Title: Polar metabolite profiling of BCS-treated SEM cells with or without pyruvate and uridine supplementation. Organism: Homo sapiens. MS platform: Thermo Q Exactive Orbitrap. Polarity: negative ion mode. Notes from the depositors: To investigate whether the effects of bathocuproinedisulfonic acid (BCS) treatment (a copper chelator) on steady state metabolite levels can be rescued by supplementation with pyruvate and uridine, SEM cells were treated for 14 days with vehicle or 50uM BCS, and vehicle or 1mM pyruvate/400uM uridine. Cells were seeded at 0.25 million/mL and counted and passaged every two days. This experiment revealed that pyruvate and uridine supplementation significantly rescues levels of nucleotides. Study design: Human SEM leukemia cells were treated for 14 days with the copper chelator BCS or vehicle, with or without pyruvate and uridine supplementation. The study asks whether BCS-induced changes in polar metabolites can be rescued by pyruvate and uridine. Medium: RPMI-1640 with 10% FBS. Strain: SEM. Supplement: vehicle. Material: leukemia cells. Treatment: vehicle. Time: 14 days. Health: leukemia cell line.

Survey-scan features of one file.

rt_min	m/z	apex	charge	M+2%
8.87	87.045	2.8e5	-	-
8.87	106.996	2.5e5	-	-
8.87	88.988	1.8e5	-	-
8.87	448.122	1.8e5	-	-
8.87	159.066	1.5e5	-	-
8.87	191.011	1.1e5	-	-
8.87	110.991	9.9e4	-	-
8.87	281.248	9.7e4	-	-
8.87	254.015	8.1e4	-	-
8.87	155.071	7.7e4	-	-
8.87	303.465	6.7e4	-	-
8.88	364.991	1.2e6	1	9
8.88	257.981	5.1e5	-	-
8.88	425.086	3.1e5	1	-
8.88	335.042	1.4e5	-	-
8.88	242.080	1.3e5	-	-
8.88	397.963	1.3e5	-	-
8.88	292.072	1.1e5	-	-
8.88	274.000	1.0e5	-	-
8.88	259.985	9.6e4	-	-
8.88	424.089	8.8e4	-	-
8.89	91.022	1.3e6	-	-
8.89	439.148	9.2e5	1	3
8.89	171.006	8.1e5	-	-
8.89	88.040	8.1e5	-	-
8.89	121.029	7.4e5	-	-
8.89	318.096	5.3e5	1	-
8.89	165.019	3.6e5	-	-
8.89	92.047	3.1e5	-	-
8.89	245.030	2.9e5	-	-
8.89	150.002	1.7e5	-	-
8.89	109.041	6.9e4	-	-
8.92	349.059	1.0e6	1	-
8.92	148.033	4.3e5	-	-
8.92	129.092	3.7e5	-	-
8.92	256.095	2.5e5	-	-
8.92	348.062	2.4e5	-	-
8.92	389.033	2.2e5	-	-
8.92	207.015	1.8e5	-	-
8.92	278.998	1.4e5	-	-
8.92	223.028	1.2e5	-	-
8.92	327.034	8.1e4	-	-
8.92	230.979	7.6e4	-	-
8.92	373.058	7.0e4	-	-
8.92	506.095	6.8e4	-	-
8.92	453.015	6.6e4	-	-
8.92	288.917	6.4e4	-	-
8.92	460.900	6.3e4	-	-
8.92	445.044	6.3e4	-	-
8.92	263.040	6.1e4	-	-
8.93	432.024	1.3e5	1	-
8.93	339.057	1.2e5	-	-
8.93	347.043	1.2e5	-	-
8.93	361.022	1.1e5	-	-
8.93	409.008	9.3e4	-	-
8.93	372.031	9.0e4	-	-
8.93	595.921	7.0e4	-	-
8.94	365.036	1.1e6	1	-
8.94	432.127	7.5e5	1	-
8.94	218.030	5.2e5	-	-
8.94	390.048	4.7e5	-	-
8.94	392.051	4.3e5	-	-
8.94	664.119	3.2e5	1	-
8.94	297.047	2.5e5	-	-
8.94	607.938	2.1e5	1	19
8.94	389.053	1.8e5	-	-
8.94	264.160	1.7e5	-	-
8.94	341.073	1.7e5	-	-
8.94	290.990	1.4e5	-	-
8.94	354.995	1.3e5	-	-
8.94	479.085	9.4e4	-	-
8.94	557.143	8.8e4	-	-
8.94	498.041	8.8e4	-	-
8.94	402.048	8.5e4	-	-
8.94	529.084	8.0e4	-	-
8.96	615.183	2.0e5	1	-
8.96	390.036	1.1e6	-	-
8.96	102.019	5.9e5	-	-
8.96	608.160	3.0e5	1	-
8.96	277.943	2.7e5	-	-
8.96	277.144	2.6e5	-	-
8.96	350.050	2.2e5	-	-
8.98	381.110	1.1e5	-	-
8.98	359.090	9.2e4	-	-
8.98	501.216	8.4e4	-	-
8.98	343.042	7.3e4	-	-
8.99	182.009	8.6e5	-	-
8.99	361.047	7.4e5	1	-
8.99	271.004	6.2e5	-	-
8.99	256.236	5.0e5	-	-
9.01	358.996	7.8e4	-	-
9.01	73.029	8.9e5	-	-
9.01	394.052	4.4e5	-	-
9.03	499.049	7.7e4	-	-
9.04	322.021	7.3e5	-	-
9.04	220.179	5.8e5	-	-
9.04	249.022	4.9e5	-	-
9.04	456.086	4.0e5	-	-
9.06	489.068	1.2e5	-	-
9.06	565.037	4.9e5	-	-
9.06	376.005	4.5e5	-	-
9.06	302.035	4.0e5	-	-
9.06	357.027	4.0e5	-	-
9.08	364.990	5.8e5	-	-
9.08	351.012	2.6e5	-	-
9.08	541.022	1.1e5	-	-
9.08	409.041	1.1e5	-	-
9.08	532.062	6.6e4	-	-
9.11	354.064	1.8e5	-	-
9.11	351.116	1.1e5	-	-
9.11	408.006	9.0e4	-	-
9.11	354.971	6.2e4	-	-
9.11	392.064	5.0e5	-	-
9.13	487.200	8.4e4	1	-
9.13	350.986	6.3e4	-	-
9.14	393.013	1.1e6	-	-
9.14	351.127	3.0e5	-	-
9.16	390.015	8.4e4	-	-
9.16	253.002	1.2e6	-	-
9.16	80.965	4.9e5	-	-
9.18	257.981	1.2e6	-	-
9.18	571.000	7.0e5	1	-
9.18	539.024	3.1e5	-	-
9.18	351.103	2.8e5	1	-
9.18	351.093	2.3e5	-	-
9.18	259.986	2.1e5	-	-
9.18	260.992	1.1e5	-	-
9.18	274.000	6.7e4	-	-
9.19	83.014	1.1e6	-	-
9.19	364.991	9.1e5	1	-
9.19	346.057	5.1e5	-	-
9.19	272.089	4.3e5	-	-
9.21	522.087	3.8e5	-	-
9.23	389.013	9.0e5	-	-
9.23	88.012	6.4e5	-	-
9.23	234.992	5.6e5	-	-
9.23	533.059	4.5e5	-	-
9.23	305.051	4.3e5	-	-
9.26	157.123	8.3e5	-	-
9.26	72.993	6.1e5	-	-
9.28	394.017	7.8e4	-	-
9.28	157.014	1.1e6	-	-
9.30	334.076	7.6e5	-	-
9.31	549.057	7.2e5	1	-
9.31	541.022	4.0e5	-	-
9.31	227.202	3.0e5	-	-
9.31	662.103	2.8e5	-	-
9.33	534.959	7.2e4	1	-
9.33	540.052	3.2e5	-	-
9.36	75.009	9.6e5	-	-
9.36	284.268	2.8e5	-	-
9.38	563.987	7.2e4	-	-
9.38	131.046	9.4e5	-	-
9.38	161.009	3.5e5	-	-
9.38	397.964	3.4e5	-	-
9.40	571.053	2.1e5	1	-
9.41	535.074	4.3e5	-	-
9.41	339.959	3.9e5	-	-
9.41	333.068	2.6e5	-	-
9.41	438.021	2.0e5	-	-
9.41	663.109	1.7e5	-	-
9.43	257.981	2.2e5	1	16
9.43	154.998	5.9e5	-	-
9.43	197.006	3.7e5	-	-
9.43	149.046	3.4e5	-	-
9.43	321.046	2.2e5	-	-
9.46	437.019	6.4e5	-	-
9.46	277.056	5.4e5	-	-
9.46	136.040	2.7e5	-	-
9.46	507.079	2.1e5	-	-
9.46	436.023	1.8e5	-	-
9.46	223.028	1.7e5	-	-
9.46	461.074	1.5e5	-	-
9.46	382.984	1.1e5	-	-
9.46	419.009	1.1e5	-	-
9.48	392.051	1.2e6	-	-
9.48	175.012	9.5e5	-	-
9.48	119.035	7.6e5	-	-
9.48	390.036	7.4e5	-	-
9.48	188.056	6.2e5	-	-
9.48	88.004	4.4e5	-	-
9.48	254.991	3.0e5	-	-
9.48	551.068	2.4e5	-	-
9.48	543.060	1.7e5	-	-
9.48	277.144	1.7e5	-	-
9.48	682.132	1.7e5	-	-
9.48	552.071	1.5e5	-	-
9.48	563.950	1.4e5	-	-
9.48	389.052	1.3e5	-	-
9.48	362.993	1.3e5	-	-
9.48	529.084	1.3e5	-	-
9.48	315.012	1.2e5	-	-
9.48	322.981	1.1e5	-	-
9.48	557.058	1.1e5	-	-
9.48	399.079	1.1e5	-	-
9.48	350.975	1.0e5	-	-
9.48	426.936	1.0e5	-	-
9.48	427.991	1.0e5	-	-
9.48	373.058	9.8e4	-	-
9.48	319.078	9.5e4	-	-
9.48	265.020	9.3e4	-	-
9.48	335.079	9.1e4	-	-
9.48	261.061	8.9e4	-	-
9.50	128.035	1.2e6	-	-
9.50	89.024	1.1e6	-	-
9.50	201.021	3.9e5	-	-
9.50	361.022	3.1e5	1	-
9.50	129.056	2.5e5	-	-
9.50	795.008	2.3e5	-	-
9.50	409.008	2.1e5	-	-
9.50	595.012	2.0e5	1	-
9.50	627.984	1.9e5	1	-
9.50	185.155	1.8e5	-	-
9.50	130.014	1.8e5	-	-
9.50	247.046	1.2e5	-	-
9.50	402.048	1.1e5	-	-
9.50	246.023	1.0e5	-	-
9.50	432.975	9.4e4	-	-
9.50	489.069	9.4e4	-	-
9.50	475.066	9.2e4	-	-
9.50	223.134	9.1e4	-	-
9.50	123.015	8.8e4	-	-
9.50	581.017	8.6e4	-	-
9.50	243.062	7.3e4	-	-
9.50	607.037	7.1e4	-	-
9.50	249.025	6.9e4	-	-
9.50	249.061	6.6e4	-	-
9.50	490.875	6.3e4	-	-
9.50	236.998	6.2e4	-	-
9.50	317.032	6.2e4	-	-
9.52	392.054	3.4e5	-	-
9.53	143.108	8.3e5	-	-
9.53	408.060	7.5e5	1	-
9.53	589.026	3.9e5	1	5
9.53	353.009	3.7e5	1	-
9.53	262.018	3.2e5	-	-
9.53	278.998	3.0e5	-	-
9.53	389.034	2.2e5	-	-
9.53	124.023	2.0e5	-	-
9.53	418.980	1.2e5	-	-
9.53	729.080	1.1e5	-	-
9.53	306.008	8.5e4	-	-
9.53	398.996	7.6e4	-	-
9.53	278.002	6.7e4	-	-
9.55	407.064	2.6e5	-	-
9.55	170.009	4.3e5	-	-
9.55	155.000	4.0e5	-	-
9.55	407.027	2.4e5	-	-
9.55	327.033	2.4e5	1	-
9.55	169.016	1.6e5	-	-
9.55	471.025	1.5e5	1	-
9.55	347.043	1.5e5	-	-
9.55	74.991	1.4e5	-	-
9.55	453.014	1.3e5	1	-
9.55	166.014	1.2e5	-	-
9.55	363.038	9.6e4	-	-
9.55	113.035	8.9e4	-	-
9.55	102.028	8.0e4	-	-
9.55	426.058	7.4e4	-	-
9.55	175.050	7.1e4	-	-
9.55	291.008	6.5e4	-	-
9.58	104.035	4.6e5	-	-
9.58	190.036	4.2e5	-	-
9.58	390.048	2.1e5	-	-
9.58	150.002	1.7e5	-	-
9.58	152.035	1.3e5	-	-
9.58	174.013	1.1e5	-	-
9.58	366.989	6.4e4	-	-
9.58	382.063	6.2e4	-	-
9.58	349.059	5.9e4	-	-
9.60	344.060	4.4e5	1	-
9.60	74.025	4.1e5	-	-
9.60	146.039	4.0e5	-	-
9.60	108.042	1.9e5	-	-
9.60	197.977	1.9e5	-	-
9.60	339.057	1.3e5	1	-
9.60	336.020	1.3e5	-	-
9.60	353.054	1.2e5	1	-
9.60	425.086	1.1e5	-	-
9.60	100.040	1.1e5	-	-
9.60	405.029	1.0e5	-	-
9.60	126.020	9.7e4	-	-
9.60	344.048	9.4e4	-	-
9.60	147.023	9.0e4	-	-
9.60	96.009	8.9e4	-	-
9.60	129.030	8.3e4	-	-
9.60	93.001	7.0e4	-	-
9.60	223.134	6.3e4	-	-
9.63	305.051	3.7e5	-	-
9.63	392.035	3.6e5	-	-
9.63	323.062	2.9e5	-	-
9.63	349.041	2.6e5	-	-
9.63	191.011	1.9e5	-	-
9.63	374.053	1.4e5	-	-
9.63	390.998	1.4e5	-	-
9.63	425.003	1.3e5	-	-
9.63	185.969	1.3e5	-	-
9.63	186.026	1.1e5	-	-
9.63	409.098	1.0e5	-	-
9.63	319.048	9.9e4	-	-
9.63	406.043	9.8e4	-	-
9.63	294.083	8.6e4	-	-
9.63	423.039	8.5e4	-	-
9.63	173.045	8.4e4	-	-
9.63	223.046	8.3e4	-	-
9.63	360.025	8.1e4	-	-
9.63	388.032	7.9e4	-	-
9.63	502.980	7.8e4	-	-
9.63	337.063	7.8e4	-	-
9.63	228.997	7.1e4	-	-
9.63	151.056	7.1e4	-	-
9.63	280.983	6.8e4	-	-
9.63	372.971	6.2e4	-	-
9.63	109.041	6.2e4	-	-
9.63	316.085	6.1e4	-	-
9.63	217.016	6.1e4	-	-
9.63	390.981	6.1e4	-	-
9.65	102.056	1.2e6	1	-
9.65	175.018	8.4e5	-	-
9.65	232.082	1.7e5	-	-
9.65	366.068	1.4e5	-	-
9.65	229.958	1.4e5	-	-
9.65	276.072	1.3e5	-	-
9.65	237.124	1.2e5	-	-
9.65	331.046	1.2e5	-	-
9.65	315.069	9.6e4	-	-
9.65	213.150	8.0e4	-	-
9.65	99.045	7.7e4	-	-
9.65	321.095	7.6e4	-	-
9.65	77.028	7.5e4	-	-
9.65	360.054	6.9e4	-	-
9.65	330.980	6.3e4	-	-
9.65	273.092	6.3e4	-	-
9.68	315.081	7.4e5	-	-
9.68	168.028	6.5e5	-	-
9.68	213.981	6.0e5	-	-
9.68	108.004	1.8e5	-	-
9.68	390.080	1.8e5	-	-
9.68	278.947	1.8e5	-	-
9.68	186.953	1.1e5	-	-
9.68	201.113	1.0e5	-	-
9.68	177.040	9.6e4	-	-
9.68	331.054	8.5e4	-	-
9.68	232.946	8.1e4	-	-
9.68	298.055	7.6e4	-	-
9.68	335.042	7.1e4	-	-
9.68	523.098	7.1e4	-	-
9.68	443.013	7.0e4	-	-
9.68	333.077	6.8e4	-	-
9.68	275.041	6.5e4	-	-
9.70	380.047	1.7e5	-	-
9.70	114.019	2.1e5	-	-
9.70	535.026	1.8e5	-	-
9.70	197.977	1.8e5	-	-
9.70	279.939	1.8e5	-	-
9.70	146.054	1.5e5	-	-
9.70	173.082	1.0e5	-	-
9.70	366.971	1.0e5	-	-
9.70	156.030	1.0e5	-	-
9.70	199.134	7.9e4	-	-
9.70	337.012	7.6e4	-	-
9.70	163.113	7.1e4	-	-
9.70	135.945	6.9e4	-	-
9.70	133.087	6.8e4	-	-
9.70	144.030	6.3e4	-	-
9.70	477.069	5.9e4	-	-
9.73	145.014	1.2e6	-	-
9.73	435.078	5.6e5	1	-
9.73	329.112	3.1e5	1	-
9.73	78.959	2.7e5	-	-
9.73	320.063	1.4e5	-	-
9.73	350.073	1.3e5	-	-
9.73	175.011	8.7e4	-	-
9.73	159.030	6.3e4	-	-
9.75	112.988	8.5e5	-	-
9.75	130.051	4.9e5	-	-
9.75	165.019	3.5e5	-	-
9.75	261.073	1.5e5	-	-
9.75	358.091	1.2e5	-	-
9.75	371.066	1.2e5	-	-
9.75	175.089	1.1e5	-	-
9.75	213.186	1.1e5	-	-
9.75	92.022	7.6e4	-	-
9.75	187.061	6.9e4	-	-
9.75	146.025	6.8e4	-	-
9.75	125.024	6.5e4	-	-
9.77	550.117	2.0e5	1	-
9.77	534.122	1.5e5	1	-
9.77	568.129	8.6e4	1	-
9.78	121.029	8.6e5	1	-
9.78	154.027	4.2e5	-	-
9.78	218.035	2.8e5	-	-
9.78	227.202	2.3e5	1	-
9.78	98.025	1.6e5	-	-
9.78	158.127	1.5e5	-	-
9.78	118.041	1.1e5	-	-
9.78	220.032	8.8e4	-	-
9.78	159.103	7.3e4	-	-
9.78	126.020	7.1e4	-	-
9.78	116.080	6.9e4	-	-
